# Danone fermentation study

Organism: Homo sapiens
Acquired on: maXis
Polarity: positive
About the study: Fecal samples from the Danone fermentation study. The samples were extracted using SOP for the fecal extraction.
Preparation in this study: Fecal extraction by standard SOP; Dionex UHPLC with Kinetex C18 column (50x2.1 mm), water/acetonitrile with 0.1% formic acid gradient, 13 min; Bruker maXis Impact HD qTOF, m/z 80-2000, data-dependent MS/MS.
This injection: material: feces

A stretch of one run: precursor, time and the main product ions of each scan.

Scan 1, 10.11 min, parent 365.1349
mass/charge,Relative
365.136,100
226.951,14
90.976,12
158.965,7
227.955,1
363.152,1
363.241,1
129.988,1
158.937,1
243.102,1
167.062,1
161.017,1

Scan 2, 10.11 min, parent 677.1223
mass/charge,Relative
677.123,100
365.137,78
337.105,51
226.951,25
366.137,19
675.451,15
338.101,9
673.779,7
265.957,7
336.932,7
631.403,6
632.408,6
553.368,6
607.402,6

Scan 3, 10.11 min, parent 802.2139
mass/charge,Relative
802.208,100
226.950,82
430.915,35
783.541,32
783.874,27
784.207,24
158.964,23
362.929,18
498.898,15
783.197,14
784.551,12
800.049,11
667.466,9
294.941,8

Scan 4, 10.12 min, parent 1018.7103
mass/charge,Relative
1018.707,100
226.951,43
990.191,19
989.161,17
989.678,16
988.648,15
362.926,12
337.101,11
991.191,11
158.958,7
990.717,7
1017.201,6
294.932,6
608.866,6

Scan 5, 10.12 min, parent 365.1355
mass/charge,Relative
365.137,100
226.951,16
158.964,12
90.977,11
227.952,1
363.248,1
243.092,1
228.954,1
105.038,1
128.959,1
162.996,1

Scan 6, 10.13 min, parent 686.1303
mass/charge,Relative
686.127,100
667.449,34
667.788,25
668.126,23
226.952,19
117.092,8
684.449,8
683.388,6
666.776,6
683.474,6
389.242,5
158.963,5
430.915,5
563.382,5

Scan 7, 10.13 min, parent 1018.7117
mass/charge,Relative
1018.703,100
226.952,36
989.686,20
988.658,13
990.194,13
362.928,11
990.678,8
1015.694,7
1016.732,6
158.965,6
1016.251,5
1016.203,5
951.009,4
337.112,4

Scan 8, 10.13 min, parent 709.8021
mass/charge,Relative
686.805,100
687.141,89
365.136,75
687.469,66
686.125,35
687.814,35
707.490,31
686.469,30
200.952,23
226.951,22
706.470,21
706.136,20
667.458,19
667.799,18

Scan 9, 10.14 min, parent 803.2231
mass/charge,Relative
803.218,100
226.952,22
430.913,20
783.541,15
783.868,13
158.963,12
362.920,10
566.881,8
498.898,8
784.203,7
801.567,7
800.556,5
801.247,4
101.071,4

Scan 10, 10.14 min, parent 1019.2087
mass/charge,Relative
1019.210,100
1017.687,64
226.952,15
989.671,14
988.656,9
1015.193,7
990.173,7
362.927,6
702.870,6
989.163,5
430.916,5
1017.391,5
1016.758,5
337.110,4

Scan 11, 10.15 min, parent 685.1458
mass/charge,Relative
226.952,100
667.788,71
685.151,56
683.430,42
117.096,34
175.129,33
679.488,32
671.182,31
677.460,31
158.949,29
379.906,27
286.864,26
302.211,25
447.911,25

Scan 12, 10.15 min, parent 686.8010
mass/charge,Relative
686.801,100
667.457,5
667.794,3
685.144,3
668.114,2
226.949,2
668.450,2
621.417,1
117.093,1
685.244,1
325.224,1
362.926,1
683.426,1
175.134,1

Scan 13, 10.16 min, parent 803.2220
mass/charge,Relative
803.220,100
226.951,49
783.879,19
783.543,15
158.962,12
784.540,9
362.921,8
498.901,8
800.538,7
801.223,7
227.953,6
784.224,6
784.189,5
430.919,5

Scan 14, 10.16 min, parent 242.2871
mass/charge,Relative
242.283,100
107.966,12
158.960,4
170.093,4
90.977,3
203.130,3
172.977,3
240.192,2
108.086,2

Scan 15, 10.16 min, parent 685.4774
mass/charge,Relative
667.456,100
226.951,92
683.952,54
175.134,39
389.256,38
306.208,37
447.281,33
681.574,33
668.151,32
503.318,30
563.361,27

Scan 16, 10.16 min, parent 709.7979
mass/charge,Relative
686.799,100
687.136,60
687.473,46
365.135,45
686.118,30
687.805,25
686.466,24
226.951,13
688.142,13
366.141,8
357.251,7
162.998,7
707.164,7
158.967,6

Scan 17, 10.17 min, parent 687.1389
mass/charge,Relative
687.140,100
685.435,11
667.454,4
667.790,2
668.113,1
226.952,1
685.137,1
684.465,1
215.145,1
680.472,1
389.252,1
505.342,1
81.031,1
247.827,1

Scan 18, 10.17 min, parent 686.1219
mass/charge,Relative
686.126,100
668.120,8
603.406,7
226.950,7
667.787,7
447.291,6
667.115,6
331.199,5
563.369,4
684.456,4
362.931,4
683.952,4
158.960,4
680.452,4

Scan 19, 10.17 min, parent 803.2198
mass/charge,Relative
803.222,100
226.952,29
498.902,13
362.925,12
783.552,9
801.559,8
158.965,8
784.213,7
800.552,7
801.237,6
430.907,6
783.885,6
784.548,5
800.878,5

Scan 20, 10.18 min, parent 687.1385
mass/charge,Relative
687.138,100
685.439,8
667.790,2
684.801,2
684.458,2
685.151,2
81.032,1
305.873,1
226.952,1
679.467,1
668.118,1
267.179,1
667.446,1
99.079,1

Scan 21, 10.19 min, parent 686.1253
mass/charge,Relative
686.125,100
226.951,9
667.791,7
286.860,7
438.285,7
186.127,6
563.376,5
679.478,5
447.905,5
158.963,4
117.091,4
683.442,4
647.419,4
409.266,4

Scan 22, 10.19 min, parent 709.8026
mass/charge,Relative
687.138,100
686.804,69
687.470,36
686.463,29
365.133,28
687.805,22
688.136,20
686.129,17
366.136,13
707.468,9
226.949,9
706.472,7
706.812,6
337.099,4

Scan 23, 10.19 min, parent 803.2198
mass/charge,Relative
803.226,100
226.951,30
783.870,13
784.218,12
362.928,11
430.912,10
783.559,10
158.965,7
801.242,7
498.910,6
784.546,6
800.522,5
799.218,4
801.513,4

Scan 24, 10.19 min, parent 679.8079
mass/charge,Relative
365.136,100
676.788,97
677.125,92
677.454,50
677.411,48
677.791,44
337.102,43
117.092,37
366.141,37
158.967,13
215.141,13
409.767,12
306.206,11
678.127,11

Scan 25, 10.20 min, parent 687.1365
mass/charge,Relative
687.138,100
685.439,7
684.804,2
667.789,1
684.482,1
226.952,1
447.294,1
685.146,1
667.456,1
215.143,1
233.174,1
680.480,1
306.211,1
496.331,1

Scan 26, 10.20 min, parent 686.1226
mass/charge,Relative
686.121,100
447.303,5
667.790,5
679.459,4
671.124,4
87.044,4
563.372,4
438.284,4
226.952,4
331.214,3
667.454,3
305.877,3
684.438,3
603.400,3

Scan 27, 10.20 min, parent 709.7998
mass/charge,Relative
687.138,100
686.804,83
687.472,69
687.808,49
686.460,35
365.133,27
688.145,23
366.142,20
686.112,19
706.147,11
706.492,8
226.950,7
90.976,7
687.005,5

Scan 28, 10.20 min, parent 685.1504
mass/charge,Relative
226.951,100
117.091,84
267.176,73
563.384,68
679.465,68
81.031,66
325.216,66
466.294,66
503.319,66
438.285,63
409.270,61
682.477,59
667.450,56
621.411,53

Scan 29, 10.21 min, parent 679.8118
mass/charge,Relative
365.139,100
676.791,77
677.124,77
677.456,75
337.103,57
677.414,44
366.140,36
247.832,26
677.792,25
676.441,22
438.289,18
226.954,16
678.130,15
186.127,13

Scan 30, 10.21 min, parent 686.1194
mass/charge,Relative
686.122,100
175.132,6
684.451,5
679.479,5
683.432,5
409.264,4
306.211,4
325.226,4
186.128,4
87.047,3
505.338,3
244.166,3
667.791,3
389.253,3

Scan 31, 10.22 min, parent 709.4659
mass/charge,Relative
686.802,100
687.137,82
687.472,76
687.803,45
365.136,27
688.144,25
686.131,18
686.467,17
226.951,13
705.794,12
706.140,11
688.463,10
706.496,7
706.793,6

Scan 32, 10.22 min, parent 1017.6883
mass/charge,Relative
1017.686,100
994.689,9
995.188,8
226.950,7
87.044,7
1015.699,6
1015.208,6
995.667,4
158.965,3
996.167,3
996.681,3
563.387,3
738.517,2
735.481,2

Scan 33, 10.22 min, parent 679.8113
mass/charge,Relative
365.137,100
677.448,45
337.106,33
677.121,32
676.787,20
81.033,17
267.177,15
305.869,14
631.395,13
366.145,13
677.799,13
244.166,11
87.045,10
447.300,10

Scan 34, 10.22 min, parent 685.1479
mass/charge,Relative
563.375,100
247.837,93
226.949,84
447.284,79
273.189,78
683.420,78
496.828,71
561.365,70
621.424,69
117.092,65
331.206,61
619.405,59
186.127,59

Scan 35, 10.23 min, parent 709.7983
mass/charge,Relative
687.138,100
686.801,81
687.476,78
687.806,27
686.458,25
686.122,14
688.143,12
365.134,9
706.466,8
226.950,4
200.953,4
706.139,4
707.486,4
337.103,3

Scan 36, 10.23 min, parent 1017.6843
mass/charge,Relative
1017.687,100
226.952,14
995.182,7
994.692,6
1015.714,5
1015.214,4
995.683,4
563.368,3
679.467,3
1016.117,3
87.042,2
216.924,2
158.954,2
988.678,2

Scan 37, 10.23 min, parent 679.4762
mass/charge,Relative
365.135,100
677.119,63
677.453,56
677.415,48
337.106,37
676.787,29
267.181,26
226.955,26
366.137,25
467.311,22
679.468,21
380.245,20
247.834,19
439.204,16

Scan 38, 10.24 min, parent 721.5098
mass/charge,Relative
685.434,100
721.505,21
686.439,18
226.952,11
158.967,8
383.144,5
551.331,4
663.440,4
515.899,3
685.322,3
685.359,3
337.110,3
430.911,3
362.929,3

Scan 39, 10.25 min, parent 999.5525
mass/charge,Relative
337.105,100
338.110,19
685.439,16
686.441,8
226.952,3
339.111,2
687.438,2
999.553,2
362.926,1

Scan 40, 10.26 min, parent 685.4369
mass/charge,Relative
685.438,100
685.149,1

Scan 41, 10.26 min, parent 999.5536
mass/charge,Relative
337.105,100
338.109,15
685.438,14
686.437,6
226.951,2
999.549,2
339.110,2
687.448,1
341.234,1
685.361,1

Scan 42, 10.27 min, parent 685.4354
mass/charge,Relative
685.435,100
305.873,1

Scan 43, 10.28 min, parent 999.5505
mass/charge,Relative
337.104,100
338.107,20
685.438,20
686.436,8
339.109,3
226.951,2
999.560,2
687.445,2

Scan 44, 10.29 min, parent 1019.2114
mass/charge,Relative
1019.210,100
1017.679,19
1016.725,3
226.950,3
994.673,2
1016.228,2
158.965,2
1017.230,2
355.282,1
1015.717,1
362.929,1
563.380,1
995.175,1
294.937,1

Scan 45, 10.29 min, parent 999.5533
mass/charge,Relative
337.104,100
338.107,21
685.436,19
686.440,9
226.951,3
339.107,2
999.557,2
687.435,1
341.231,1

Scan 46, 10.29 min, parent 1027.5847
mass/charge,Relative
365.136,100
366.141,25
226.950,12
685.436,11
1025.661,8
686.438,5
367.144,4
362.927,4
430.909,4
362.239,3
158.962,2
989.676,2
216.918,2
217.085,2

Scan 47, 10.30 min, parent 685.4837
mass/charge,Relative
679.459,100
496.333,69
305.869,66
467.307,57
389.249,54
621.422,49
226.952,49
563.372,48
505.339,48
438.288,43
99.080,40
364.249,39
447.288,35
267.177,34

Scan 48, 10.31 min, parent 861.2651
mass/charge,Relative
861.264,100
226.951,19
803.219,9
196.172,9
842.253,7
841.587,7
803.891,6
803.579,5
312.921,4
556.864,4
854.605,4
362.933,4
201.070,4
587.550,4

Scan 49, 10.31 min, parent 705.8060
mass/charge,Relative
687.138,100
686.804,92
226.950,60
687.471,54
687.804,23
705.810,18
430.916,13
365.134,11
158.962,11
362.924,9
688.147,9
686.450,8
498.895,5
686.109,5

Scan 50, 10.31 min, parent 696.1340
mass/charge,Relative
696.130,100
226.953,71
692.465,34
692.805,32
158.964,27
362.927,26
693.433,21
694.486,20
216.927,18
430.912,17
693.139,14
337.099,12
692.656,12
692.952,11

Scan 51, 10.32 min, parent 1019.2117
mass/charge,Relative
1019.211,100
1017.679,13
1016.717,3
226.950,3
1016.231,3
1017.238,2
1017.570,2
911.639,1
362.924,1
995.681,1
1015.706,1
1017.187,1
994.687,1
995.163,1

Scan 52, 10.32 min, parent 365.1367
mass/charge,Relative
365.135,100
226.952,20
158.964,16
90.976,12
227.955,1
251.750,1
279.845,1
243.106,1
160.970,1
184.900,1
231.971,1
322.989,1
163.076,1
361.984,1

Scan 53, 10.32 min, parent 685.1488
mass/charge,Relative
305.872,100
117.090,80
679.457,79
563.377,78
175.133,70
680.464,64
447.290,63
267.177,58
505.326,58
603.403,58
99.080,56
621.410,56
561.367,54
186.123,54

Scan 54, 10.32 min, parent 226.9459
mass/charge,Relative
90.976,100
158.964,33
181.051,3
184.201,2
159.964,2
86.059,1
90.955,1
120.982,1
130.082,1
157.977,1
184.992,1

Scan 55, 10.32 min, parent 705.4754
mass/charge,Relative
687.140,100
686.806,81
226.951,73
687.469,56
430.911,47
705.474,40
687.807,19
365.135,19
158.962,12
362.926,12
498.898,10
90.976,6
566.884,6
227.952,6

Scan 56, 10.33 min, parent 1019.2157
mass/charge,Relative
1019.213,100
1017.687,10
226.951,3
1016.204,3
1016.727,2
994.675,2
679.455,1
1017.582,1
1017.225,1
1015.219,1
621.416,1
995.179,1
117.092,1
1017.398,1

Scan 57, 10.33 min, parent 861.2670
mass/charge,Relative
861.269,100
226.949,6
802.888,6
803.226,5
841.568,4
352.899,4
320.868,3
158.962,3
216.923,3
337.107,3
859.081,3
859.705,3
858.583,3
840.899,2

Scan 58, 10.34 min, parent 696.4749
mass/charge,Relative
696.475,100
226.954,31
693.477,16
216.921,13
694.467,13
158.959,11
694.943,9
420.887,9
175.130,8
99.082,8
337.101,8
311.288,7
676.440,6
258.953,6

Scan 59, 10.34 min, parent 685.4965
mass/charge,Relative
679.471,100
247.832,90
226.951,85
503.324,83
305.871,78
683.463,76
157.122,75
438.285,70
90.976,69
186.123,64
363.916,64
496.327,62
447.299,62
563.379,58

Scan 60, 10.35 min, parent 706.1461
mass/charge,Relative
687.139,100
686.805,88
687.469,65
226.951,49
706.147,46
430.913,26
687.809,24
365.138,21
158.965,18
362.930,12
704.479,7
566.892,7
498.900,6
688.151,6
